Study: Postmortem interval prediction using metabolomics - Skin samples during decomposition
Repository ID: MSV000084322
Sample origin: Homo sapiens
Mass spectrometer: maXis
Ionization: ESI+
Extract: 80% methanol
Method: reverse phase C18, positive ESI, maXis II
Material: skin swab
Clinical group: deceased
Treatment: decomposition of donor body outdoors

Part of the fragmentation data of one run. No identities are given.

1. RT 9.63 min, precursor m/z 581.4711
121.0929 (92), 189.1027 (92), 245.2253 (113), 262.2571 (184), 384.3255 (98), 411.3539 (131), 533.4912 (156), 544.4623 (150), 562.4998 (173), 581.4706 (999)

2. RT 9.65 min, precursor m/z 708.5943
199.1660 (104), 200.1624 (24), 227.1973 (999), 228.1995 (130), 239.1438 (22), 365.1328 (227), 366.1368 (46), 485.3167 (18), 706.5772 (21), 708.5974 (388)

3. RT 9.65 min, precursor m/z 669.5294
411.2647 (993), 411.3008 (984), 412.2785 (438), 412.3127 (386), 415.3209 (269), 427.2690 (480), 427.2929 (353), 439.3767 (999), 467.4047 (275), 667.5423 (341)

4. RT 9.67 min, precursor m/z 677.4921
212.0907 (102), 233.2263 (86), 277.1888 (84), 337.0687 (206), 337.0990 (323), 338.1030 (95), 365.0637 (97), 365.1333 (999), 366.1251 (193), 677.4941 (694)

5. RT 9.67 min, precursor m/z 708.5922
133.0847 (73), 191.1143 (79), 199.1629 (134), 227.1962 (999), 228.2069 (85), 229.2026 (68), 269.2519 (92), 272.1780 (73), 365.1346 (616), 708.5820 (520)

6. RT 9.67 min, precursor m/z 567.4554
172.1459 (61), 235.2129 (62), 242.1284 (68), 243.0821 (100), 297.2251 (65), 563.9736 (58), 564.4659 (68), 565.4166 (111), 565.4565 (69), 567.4482 (999)

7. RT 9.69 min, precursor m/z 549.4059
193.0858 (35), 262.1283 (30), 287.1215 (47), 328.2489 (40), 358.2930 (35), 383.2920 (58), 384.3149 (50), 385.3060 (43), 519.8076 (45), 549.4077 (999)

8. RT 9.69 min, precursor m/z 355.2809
323.2216 (178), 336.2963 (87), 355.2817 (999)

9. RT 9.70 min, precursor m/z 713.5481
227.1969 (135), 368.1556 (90), 514.3884 (97), 523.3531 (114), 549.4068 (257), 550.4161 (150), 647.5498 (101), 710.5455 (99), 711.5427 (193), 713.5576 (999)

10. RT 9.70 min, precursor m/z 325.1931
183.1163 (99), 206.1546 (165), 250.3132 (202), 256.2662 (173), 262.9065 (239), 265.1454 (219), 323.2054 (116), 325.1950 (999)

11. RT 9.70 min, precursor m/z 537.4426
227.1810 (136), 254.8872 (83), 269.8687 (65), 274.7936 (127), 282.2778 (123), 297.2767 (103), 303.8878 (94), 428.7981 (81), 453.7955 (67), 537.4472 (999)

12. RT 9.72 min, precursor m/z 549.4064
233.0786 (171), 280.2518 (171), 286.2245 (163), 294.2100 (144), 337.0341 (108), 367.1888 (108), 383.3026 (149), 433.2691 (179), 452.2595 (102), 549.4097 (999)
